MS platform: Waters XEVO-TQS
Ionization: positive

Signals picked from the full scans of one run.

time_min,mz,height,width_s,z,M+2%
6.10,167.301,1.2e8,14,-,-
6.10,125.997,1.2e8,16,-,-
6.10,125.740,1.2e8,14,-,-
6.10,126.125,1.2e8,16,-,-
6.10,126.061,1.2e8,16,-,-
6.10,166.597,1.2e8,16,-,-
6.10,125.869,1.1e8,16,-,-
6.10,126.189,1.1e8,16,-,-
6.10,125.805,1.1e8,16,-,-
6.10,125.676,1.0e8,16,-,-
6.10,166.533,9.9e7,16,-,-
6.10,147.386,9.7e7,41,-,-
6.10,126.253,9.1e7,16,-,-
6.10,167.365,8.8e7,16,-,-
6.10,125.612,8.6e7,16,-,-
6.17,146.553,1.3e8,43,-,-
6.20,146.617,1.3e8,43,-,-
6.20,147.258,1.3e8,43,-,-
6.20,146.489,1.3e8,41,-,-
6.24,144.440,1.3e8,43,-,-
6.27,326.936,1.3e8,10,-,-
6.27,327.000,1.3e8,10,-,-
6.27,326.743,1.3e8,12,-,-
6.27,326.807,1.3e8,12,-,-
6.27,327.128,1.3e8,12,-,-
6.27,326.871,1.3e8,12,-,-
6.27,327.064,1.3e8,10,-,-
6.27,327.256,1.3e8,8,-,-
6.27,327.192,1.3e8,8,-,-
6.27,326.679,1.3e8,8,-,-
6.27,326.615,1.2e8,8,-,-
6.27,327.320,1.1e8,8,-,-
6.27,326.551,1.1e8,8,-,-
6.27,328.984,1.0e8,12,-,-
6.27,329.048,1.0e8,12,-,-
6.27,329.113,1.0e8,12,-,-
6.27,327.384,8.8e7,12,-,-
6.27,329.177,8.7e7,12,-,-
6.27,328.920,8.6e7,12,-,-
6.30,524.199,1.1e8,8,-,-
6.30,524.390,1.1e8,10,-,-
6.30,524.070,1.1e8,8,-,-
6.30,524.006,1.0e8,8,-,-
6.30,523.942,9.3e7,8,-,-
6.30,524.455,8.8e7,8,-,-
6.34,612.868,1.3e8,8,-,-
6.34,612.932,1.3e8,8,-,-
6.34,613.060,1.3e8,8,-,-
6.34,612.804,1.3e8,8,-,-
6.34,612.740,1.3e8,8,-,-
6.34,700.319,1.3e8,10,-,-
6.34,700.255,1.3e8,8,-,-
6.34,700.191,1.3e8,8,-,-
6.34,700.127,1.3e8,8,-,-
6.34,700.063,1.3e8,8,-,-
6.34,612.484,1.3e8,8,-,-
6.34,700.384,1.3e8,10,-,-
6.34,699.999,1.3e8,8,-,-
6.34,612.548,1.3e8,8,-,-
6.34,699.871,1.3e8,6,-,-
6.34,699.807,1.3e8,6,-,-
6.34,612.612,1.3e8,8,-,-
6.34,612.676,1.3e8,8,-,-
6.34,699.935,1.3e8,8,-,-
6.34,655.762,1.3e8,8,-,-
6.34,655.826,1.3e8,8,-,-
6.34,612.420,1.3e8,8,-,-
6.34,701.792,1.3e8,8,-,-
6.34,701.664,1.3e8,6,-,-
6.34,701.600,1.3e8,6,-,-
6.34,701.536,1.3e8,6,-,-
6.34,701.472,1.3e8,6,-,-
6.34,701.408,1.3e8,6,-,-
6.34,568.054,1.3e8,8,-,-
6.34,568.118,1.3e8,8,-,-
6.34,568.310,1.3e8,8,-,-
6.34,568.502,1.3e8,8,-,-
6.34,701.344,1.3e8,6,-,-
6.34,701.280,1.3e8,6,-,-
6.34,611.908,1.3e8,8,-,-
6.34,611.972,1.3e8,8,-,-
6.34,612.036,1.3e8,8,-,-
6.34,700.768,1.3e8,6,-,-
6.34,700.704,1.3e8,8,-,-
6.34,612.100,1.3e8,8,-,-
6.34,700.640,1.3e8,8,-,-
6.34,612.164,1.3e8,8,-,-
6.34,700.576,1.3e8,8,-,-
6.34,700.512,1.3e8,8,-,-
6.34,700.448,1.3e8,8,-,-
6.34,612.292,1.3e8,8,-,-
6.34,612.356,1.3e8,8,-,-
6.34,612.228,1.3e8,8,-,-
6.34,700.832,1.3e8,6,-,-
6.34,701.216,1.3e8,6,-,-
6.34,701.152,1.3e8,6,-,-
6.34,611.844,1.3e8,8,-,-
6.34,701.088,1.3e8,6,-,-
6.34,701.024,1.3e8,6,-,-
6.34,700.960,1.3e8,6,-,-
6.34,700.896,1.3e8,6,-,-
6.34,611.780,1.3e8,8,-,-
6.34,657.682,1.3e8,8,-,-
6.34,657.747,1.3e8,8,-,-
6.34,567.990,1.3e8,8,-,-
6.34,656.402,1.3e8,8,-,-
6.34,656.466,1.3e8,8,-,-
6.34,656.530,1.3e8,8,-,-
6.34,656.594,1.3e8,8,-,-
6.34,656.658,1.3e8,8,-,-
6.34,656.722,1.3e8,8,-,-
6.34,656.786,1.3e8,8,-,-
6.34,655.890,1.3e8,8,-,-
6.34,655.954,1.3e8,8,-,-
6.34,656.018,1.3e8,8,-,-
6.34,656.082,1.3e8,8,-,-
6.34,656.850,1.3e8,8,-,-
6.34,656.146,1.3e8,8,-,-
6.34,656.210,1.3e8,8,-,-
6.34,656.274,1.3e8,8,-,-
6.34,656.338,1.3e8,8,-,-
6.34,657.618,1.3e8,8,-,-
6.34,657.554,1.3e8,8,-,-
6.34,656.914,1.3e8,8,-,-
6.34,656.978,1.3e8,8,-,-
6.34,657.042,1.3e8,8,-,-
6.34,657.490,1.3e8,8,-,-
6.34,657.170,1.3e8,8,-,-
6.34,657.234,1.3e8,8,-,-
6.34,657.298,1.3e8,8,-,-
6.34,657.362,1.3e8,8,-,-
6.34,657.426,1.3e8,8,-,-
6.34,657.106,1.3e8,8,-,-
6.34,447.178,1.3e8,6,-,-
6.34,447.242,1.3e8,6,-,-
6.34,447.306,1.3e8,6,-,-
6.34,447.370,1.3e8,6,-,-
6.34,447.434,1.3e8,6,-,-
6.34,447.562,1.3e8,6,-,-
6.34,789.497,1.3e8,6,-,-
6.34,789.433,1.3e8,6,-,-
6.34,789.369,1.3e8,6,-,-
6.34,744.877,1.3e8,6,-,-
6.34,744.813,1.3e8,6,-,-
6.34,744.749,1.3e8,6,-,-
6.34,744.685,1.3e8,6,-,-
6.34,744.621,1.3e8,6,-,-
6.34,744.941,1.3e8,6,-,-
6.34,745.005,1.3e8,6,-,-
6.34,745.645,1.3e8,6,-,-
6.34,745.581,1.3e8,6,-,-
6.34,744.557,1.3e8,8,-,-
6.34,745.517,1.3e8,6,-,-
6.34,745.389,1.3e8,6,-,-
6.34,745.325,1.3e8,6,-,-
6.34,745.261,1.3e8,6,-,-
6.34,745.197,1.3e8,6,-,-
6.34,745.133,1.3e8,6,-,-
6.34,745.069,1.3e8,6,-,-
6.34,745.453,1.3e8,6,-,-
6.34,744.300,1.3e8,14,-,-
6.34,744.236,1.3e8,12,-,-
6.34,743.980,1.3e8,6,-,-
6.34,743.852,1.3e8,6,-,-
6.34,447.498,1.3e8,6,-,-
6.34,447.626,1.3e8,6,-,-
6.34,745.709,1.3e8,6,-,-
6.34,789.561,1.3e8,6,-,-
6.34,447.690,1.3e8,6,-,-
6.34,699.743,1.3e8,6,-,-
6.34,743.788,1.3e8,6,-,-
6.34,447.114,1.3e8,6,-,-
6.34,789.625,1.3e8,6,-,-
6.34,447.754,1.3e8,6,-,-
6.34,745.773,1.2e8,6,-,-
6.34,425.409,1.2e8,6,-,-
6.34,447.050,1.2e8,6,-,-
6.34,789.690,1.2e8,6,-,-
6.34,745.837,1.2e8,6,-,-
6.34,446.986,1.1e8,6,-,-
6.34,447.818,1.1e8,6,-,-
6.34,425.281,1.1e8,8,-,-
6.34,446.858,1.1e8,6,-,-
6.34,655.698,1.1e8,10,-,-
6.34,446.922,1.1e8,6,-,-
6.34,746.029,1.1e8,6,-,-
6.34,789.754,1.1e8,6,-,-
6.34,446.794,1.1e8,6,-,-
6.34,425.473,1.0e8,6,-,-
6.34,745.965,1.0e8,6,-,-
6.34,447.882,1.0e8,6,-,-
6.34,789.818,9.7e7,6,-,-
6.34,789.882,9.3e7,6,-,-
6.34,425.666,9.2e7,6,-,-
6.34,447.946,9.1e7,6,-,-
6.34,789.946,8.6e7,6,-,-
6.37,535.530,1.3e8,8,-,-
6.37,535.338,1.3e8,8,-,-
6.37,513.763,1.3e8,8,-,-
6.37,535.274,1.3e8,8,-,-
6.37,535.659,1.2e8,10,-,-
6.37,513.827,1.2e8,10,-,-
6.37,535.723,1.2e8,8,-,-
6.37,513.955,1.1e8,10,-,-
6.37,535.210,1.1e8,8,-,-
6.37,557.362,1.1e8,8,-,-
6.37,557.490,9.6e7,10,-,-
6.37,834.054,9.3e7,8,-,-
6.37,514.019,9.3e7,8,-,-
6.44,144.504,1.3e8,49,-,-
6.44,146.937,1.3e8,45,-,-
6.47,145.336,1.3e8,47,-,-
6.47,146.809,1.3e8,45,-,-
6.47,146.745,1.3e8,45,-,-
6.47,146.681,1.3e8,45,-,-
6.47,147.130,1.3e8,45,-,-
6.47,146.873,1.3e8,45,-,-
6.47,147.065,1.3e8,45,-,-
6.47,147.001,1.3e8,45,-,-
6.51,147.194,1.3e8,43,-,-
6.51,147.322,1.3e8,41,-,-
6.51,145.400,1.3e8,43,-,-
6.64,360.871,1.3e8,173,-,-
6.64,360.935,1.3e8,173,-,-
6.64,360.999,1.3e8,173,-,-
6.64,361.063,1.3e8,173,-,-
6.64,361.127,1.3e8,171,-,-
6.64,361.191,1.3e8,171,-,-
6.64,361.255,1.3e8,169,-,-
6.64,360.807,1.3e8,173,-,-
6.64,360.550,1.3e8,171,-,-
6.64,360.615,1.3e8,171,-,-
6.64,360.679,1.3e8,171,-,-
6.64,360.743,1.3e8,173,-,-
6.64,358.630,1.3e8,175,-,-
6.64,358.566,1.3e8,173,-,-
6.64,358.502,1.3e8,173,-,-
6.64,359.142,1.3e8,175,-,-
6.64,358.694,1.3e8,175,-,-
6.64,359.014,1.3e8,181,-,-
6.64,358.950,1.3e8,175,-,-
6.64,358.886,1.3e8,177,-,-
6.64,358.822,1.3e8,177,-,-
6.64,358.758,1.3e8,177,-,-
6.64,359.078,1.3e8,177,-,-
6.64,359.206,1.3e8,175,-,-
6.64,359.270,1.3e8,175,-,-
6.64,359.334,1.3e8,173,-,-
6.68,655.250,1.3e8,18,-,-
6.68,655.314,1.3e8,16,-,-
6.68,655.378,1.3e8,14,-,-
6.68,655.186,1.3e8,20,-,-
6.68,655.122,1.3e8,22,-,-
6.68,654.481,1.3e8,14,-,-
6.68,654.545,1.3e8,22,-,-
6.68,654.674,1.3e8,24,-,-
6.68,654.738,1.3e8,24,-,-
6.68,654.802,1.3e8,24,-,-
6.68,654.866,1.3e8,24,-,-
6.68,654.930,1.3e8,22,-,-
6.68,654.994,1.3e8,24,-,-
6.68,655.058,1.3e8,22,-,-
6.68,654.610,1.3e8,22,-,-
6.68,656.466,1.3e8,16,-,-
6.68,656.530,1.3e8,20,-,-
6.68,656.594,1.3e8,18,-,-
6.68,656.658,1.3e8,20,-,-
6.68,656.722,1.3e8,22,-,-
6.68,656.786,1.3e8,22,-,-
6.68,656.850,1.3e8,24,-,-
6.68,656.914,1.3e8,22,-,-
6.68,656.978,1.3e8,22,-,-
6.68,657.042,1.3e8,22,-,-
6.68,657.106,1.3e8,20,-,-
6.68,657.170,1.3e8,14,-,-
6.68,657.234,1.3e8,12,-,-
6.68,657.298,1.3e8,12,-,-
6.68,657.362,1.3e8,12,-,-
6.68,361.319,1.3e8,169,-,-
6.68,361.383,1.3e8,165,-,-
6.68,361.447,1.3e8,165,-,-
6.68,360.422,1.3e8,169,-,-
6.68,360.486,1.3e8,169,-,-
6.68,358.438,1.3e8,169,-,-
6.68,361.511,1.3e8,165,-,-
6.68,361.575,1.3e8,161,-,-
6.68,359.590,1.3e8,165,-,-
6.68,359.398,1.3e8,169,-,-
6.68,359.462,1.3e8,169,-,-
6.68,359.526,1.3e8,165,-,-
6.68,359.654,1.3e8,163,-,-
6.68,359.782,1.3e8,161,-,-
6.68,359.846,1.3e8,161,-,-
6.68,655.442,1.3e8,12,-,-
6.68,657.426,1.3e8,12,-,-
6.68,656.402,1.3e8,14,-,-
6.68,654.418,1.3e8,12,-,-
6.68,361.703,1.3e8,22,-,-
6.68,362.535,1.3e8,14,-,-
6.68,361.959,1.3e8,20,-,-
6.68,361.895,1.3e8,14,-,-
6.68,655.506,1.3e8,12,-,-
6.68,361.831,1.3e8,14,-,-
6.68,362.023,1.3e8,14,-,-
6.68,655.570,1.3e8,12,-,-
6.68,362.087,1.3e8,14,-,-
6.68,361.767,1.3e8,16,-,-
6.68,655.634,1.3e8,10,-,-
6.68,362.471,1.3e8,14,-,-
6.68,657.490,1.3e8,10,-,-
6.68,362.151,1.2e8,14,-,-
6.68,362.215,1.2e8,14,-,-
6.68,657.554,1.2e8,10,-,-
6.68,655.698,1.2e8,10,-,-
6.68,656.338,1.2e8,12,-,-
6.68,655.826,1.2e8,12,-,-
6.68,655.762,1.1e8,12,-,-
6.68,657.618,1.1e8,12,-,-
6.68,362.343,1.1e8,18,-,-
6.68,362.279,1.1e8,14,-,-
6.68,657.682,1.1e8,10,-,-
6.68,655.890,1.0e8,12,-,-
6.68,657.747,1.0e8,12,-,-
6.68,656.274,9.2e7,12,-,-
6.68,655.954,9.2e7,12,-,-
6.68,657.811,9.0e7,10,-,-
6.68,656.018,8.9e7,14,-,-
6.68,656.082,8.8e7,14,-,-
6.78,144.760,1.3e8,171,-,-
6.78,145.208,1.3e8,171,-,-
6.78,145.144,1.3e8,171,-,-
6.78,145.080,1.3e8,226,-,-
6.78,145.016,1.3e8,226,-,-
6.78,144.632,1.3e8,169,-,-
6.78,144.696,1.3e8,171,-,-
6.78,144.952,1.3e8,226,-,-
6.78,144.888,1.3e8,171,-,-
6.78,144.824,1.3e8,226,-,-
6.92,144.568,1.3e8,169,-,-
6.92,359.526,1.3e8,165,-,-
6.95,145.272,1.3e8,169,-,-
6.95,144.504,1.3e8,167,-,-
7.02,499.294,1.3e8,8,-,-
7.02,499.422,1.3e8,8,-,-
7.02,499.486,1.3e8,8,-,-
7.02,521.381,1.3e8,6,-,-
7.02,543.341,1.3e8,8,-,-
7.02,543.469,1.3e8,8,-,-
7.02,543.533,1.3e8,8,-,-
7.02,543.277,1.3e8,8,-,-
7.02,521.445,1.3e8,6,-,-
7.02,543.405,1.3e8,8,-,-
7.02,543.213,1.3e8,8,-,-
7.02,521.510,1.3e8,6,-,-
7.02,521.318,1.3e8,6,-,-
7.02,499.358,1.3e8,8,-,-
7.02,543.725,1.3e8,10,-,-
7.02,543.661,1.3e8,8,-,-
7.02,543.597,1.3e8,10,-,-
7.02,499.550,1.3e8,8,-,-
7.02,521.638,1.3e8,6,-,-
7.02,521.574,1.3e8,8,-,-
7.02,521.253,1.3e8,8,-,-
7.02,521.702,1.3e8,8,-,-
7.02,521.766,1.2e8,8,-,-
7.02,521.189,1.2e8,8,-,-
7.02,521.830,1.2e8,8,-,-
7.02,521.894,1.1e8,10,-,-
7.02,521.061,9.8e7,8,-,-
7.02,477.846,9.5e7,8,-,-
7.02,476.885,8.7e7,10,-,-
7.02,477.077,8.6e7,16,-,-
7.05,805.502,1.3e8,8,-,-
7.05,805.438,1.3e8,8,-,-
7.05,805.374,1.3e8,8,-,-
7.05,804.350,1.3e8,16,-,-
7.05,804.158,1.3e8,16,-,-
7.05,804.094,1.3e8,16,-,-
7.05,848.074,1.3e8,12,-,-
7.05,805.694,1.3e8,8,-,-
7.05,805.630,1.3e8,8,-,-
7.05,805.566,1.3e8,8,-,-
7.05,803.838,1.3e8,8,-,-
7.05,848.138,1.3e8,14,-,-
7.05,848.266,1.3e8,12,-,-
7.05,848.330,1.3e8,14,-,-
7.05,847.882,1.3e8,8,-,-
7.05,848.010,1.3e8,12,-,-
7.05,761.714,1.3e8,8,-,-
7.05,499.230,1.3e8,8,-,-
7.05,759.793,1.3e8,8,-,-
7.05,849.802,1.3e8,6,-,-
7.05,760.497,1.3e8,12,-,-
7.05,760.561,1.3e8,10,-,-
7.05,849.546,1.3e8,6,-,-
7.05,760.625,1.3e8,10,-,-
7.05,761.073,1.3e8,10,-,-
7.05,761.009,1.3e8,10,-,-
7.05,760.689,1.3e8,10,-,-
7.05,849.610,1.3e8,8,-,-
